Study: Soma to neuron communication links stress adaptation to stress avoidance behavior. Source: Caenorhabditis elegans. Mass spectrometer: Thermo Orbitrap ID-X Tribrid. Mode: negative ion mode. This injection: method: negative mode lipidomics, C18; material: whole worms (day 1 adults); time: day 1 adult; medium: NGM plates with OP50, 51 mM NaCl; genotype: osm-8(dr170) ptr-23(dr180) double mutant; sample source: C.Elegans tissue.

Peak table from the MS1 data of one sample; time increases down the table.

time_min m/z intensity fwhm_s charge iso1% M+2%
4.61 607.4730 1.0e5 6 - - -
4.61 900.5377 9.2e4 18 - - -
4.61 443.1921 7.9e4 68 - - -
4.61 523.4729 7.8e4 17 - - -
4.61 537.4522 5.9e4 50 - - -
4.61 509.2600 5.7e4 49 - - -
4.61 515.3224 4.7e4 8 - - -
4.61 623.4889 4.2e4 9 - - -
4.64 419.1796 1.1e5 6 - - -
4.64 403.3062 9.1e4 21 - - -
4.64 525.2193 7.2e4 12 - - -
4.64 581.4787 5.4e4 24 - - -
4.64 515.2495 4.9e4 40 - - -
4.64 376.1692 4.2e4 27 - - -
4.64 425.2193 4.1e4 12 - - -
4.66 577.2330 2.5e5 9 1 42 -
4.66 424.3874 1.4e5 47 - - -
4.66 643.1556 7.9e4 26 - - -
4.66 292.1918 4.4e4 14 - - -
4.66 575.2706 4.3e4 18 - - -
4.69 313.0784 3.4e5 8 - - -
4.69 764.5134 2.8e5 6 - - -
4.69 943.3732 2.6e5 6 1 54 -
4.69 870.5490 1.2e5 24 - - -
4.69 515.1264 1.0e5 8 - - -
4.69 297.0470 9.3e4 12 - - -
4.69 604.3633 6.2e4 8 - - -
4.69 854.5178 5.1e4 11 - - -
4.71 832.5336 5.6e4 26 - - -
4.71 285.9997 4.9e4 21 - - -
4.74 471.3323 5.6e4 14 - - -
4.74 339.2538 4.1e4 23 - - -
4.76 435.1513 2.0e5 20 1 22 -
4.79 524.2765 6.0e4 8 - - -
4.79 441.2491 5.1e4 14 - - -
4.79 859.5523 4.9e4 6 - - -
4.79 879.5577 4.1e4 12 - - -
4.81 453.3946 2.3e5 32 - - -
4.81 503.2137 2.2e5 11 1 34 -
4.81 856.5333 1.9e5 12 1 72 -
